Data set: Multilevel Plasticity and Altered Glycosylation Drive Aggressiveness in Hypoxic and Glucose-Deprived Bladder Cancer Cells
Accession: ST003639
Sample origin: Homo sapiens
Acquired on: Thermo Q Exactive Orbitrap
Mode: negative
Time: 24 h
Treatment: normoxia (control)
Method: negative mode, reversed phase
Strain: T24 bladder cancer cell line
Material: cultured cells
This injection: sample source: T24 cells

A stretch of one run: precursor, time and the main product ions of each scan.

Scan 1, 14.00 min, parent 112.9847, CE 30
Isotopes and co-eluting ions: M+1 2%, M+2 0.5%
68.9946:999 95.9513:40 112.9848:35

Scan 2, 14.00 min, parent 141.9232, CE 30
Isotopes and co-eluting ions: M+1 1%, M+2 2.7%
99.9249:999 100.9249:62 109.9331:108 141.9234:86

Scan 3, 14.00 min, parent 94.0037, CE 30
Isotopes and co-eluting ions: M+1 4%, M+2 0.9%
52.2339:129 66.0086:314 94.0038:999

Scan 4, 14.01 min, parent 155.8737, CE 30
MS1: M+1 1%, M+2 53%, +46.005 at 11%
57.9745:957 62.9940:25 77.0054:208 80.9640:258 85.0033:314 91.0090:31 96.9587:32 108.9897:134 113.9255:80 155.8739:999

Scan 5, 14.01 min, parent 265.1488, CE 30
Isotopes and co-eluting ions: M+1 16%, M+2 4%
96.9592:655 159.8943:43 164.8863:55 251.2222:49 265.1492:999

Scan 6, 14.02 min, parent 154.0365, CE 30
56.9793:30 60.0790:28 66.0086:44 68.9945:34 84.0509:46 85.0033:618 87.9994:735 96.9591:49 127.0255:999

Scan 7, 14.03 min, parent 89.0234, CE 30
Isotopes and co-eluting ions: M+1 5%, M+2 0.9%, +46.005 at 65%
56.6247:66 68.4476:73 70.0655:90 71.2823:68 75.3741:67 89.0233:999

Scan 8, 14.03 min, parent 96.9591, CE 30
71.4746:11 79.9562:26 96.9591:999

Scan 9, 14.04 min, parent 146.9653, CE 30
57.9745:26 61.9872:999

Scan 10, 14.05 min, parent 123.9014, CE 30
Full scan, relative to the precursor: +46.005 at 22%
65.9974:31 79.9562:62 94.9798:68 96.0193:165 96.9589:54 123.9013:999

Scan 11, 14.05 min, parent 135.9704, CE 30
65.0133:44 65.9972:22 66.0086:56 80.9639:28 87.9992:29 93.0194:41 109.9412:999 135.9703:169

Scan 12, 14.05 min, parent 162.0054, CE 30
61.9872:216 66.0086:407 115.9199:999 116.9198:64 118.0152:563 118.9915:21 125.8992:56

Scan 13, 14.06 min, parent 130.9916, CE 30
61.9872:999

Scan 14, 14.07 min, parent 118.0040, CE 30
66.0086:999 100.9250:82 118.0041:164

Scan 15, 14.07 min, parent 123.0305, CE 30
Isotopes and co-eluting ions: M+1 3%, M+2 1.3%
79.9563:130 82.0740:68 96.0194:999 105.9539:78

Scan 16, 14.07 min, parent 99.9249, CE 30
68.4267:13 76.5520:13 86.3315:17 99.9249:999

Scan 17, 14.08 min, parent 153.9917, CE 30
51.0135:28 63.9006:29 66.0084:46 85.0033:704 87.9994:578 96.9591:45 103.9951:33 127.0254:999 132.0364:34 153.9916:699

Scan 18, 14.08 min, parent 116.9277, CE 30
66.0086:148 73.0284:8 90.0088:28 99.9249:246 100.9249:30 116.9277:999

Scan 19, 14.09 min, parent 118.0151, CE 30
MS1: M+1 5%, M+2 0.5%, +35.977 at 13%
66.0086:999 100.9252:79 118.0153:733

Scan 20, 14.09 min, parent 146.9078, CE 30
61.9872:999

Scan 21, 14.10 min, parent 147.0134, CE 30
57.9745:27 61.9872:999

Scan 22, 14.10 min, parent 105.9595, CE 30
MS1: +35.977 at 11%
61.9869:44 65.0133:79 105.9595:999

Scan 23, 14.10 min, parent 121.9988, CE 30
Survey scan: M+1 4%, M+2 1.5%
61.9872:999 79.9565:80 89.1215:74 96.0194:693

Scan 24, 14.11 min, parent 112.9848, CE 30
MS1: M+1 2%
68.9946:999 95.9513:35 112.9850:33

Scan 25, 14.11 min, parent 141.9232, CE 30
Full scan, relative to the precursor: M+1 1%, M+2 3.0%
99.9249:999 100.9249:56 109.9332:125 141.9232:75

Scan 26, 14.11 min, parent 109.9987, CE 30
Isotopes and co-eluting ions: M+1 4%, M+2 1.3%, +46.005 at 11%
65.9973:20 75.0234:24 99.9249:36 109.9987:999

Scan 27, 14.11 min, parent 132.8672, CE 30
68.9946:528 90.0090:41 106.0039:32 112.9847:181 115.0027:34 115.9199:329 132.8673:999

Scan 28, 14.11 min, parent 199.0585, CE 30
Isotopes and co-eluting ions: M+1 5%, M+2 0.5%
61.9872:999 108.8736:23 118.0044:29 154.1764:21 158.9874:20 164.9004:40 172.0378:28

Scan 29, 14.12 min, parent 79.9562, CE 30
79.9563:999

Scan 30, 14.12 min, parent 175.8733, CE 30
79.9563:35 95.9158:999 164.8987:38
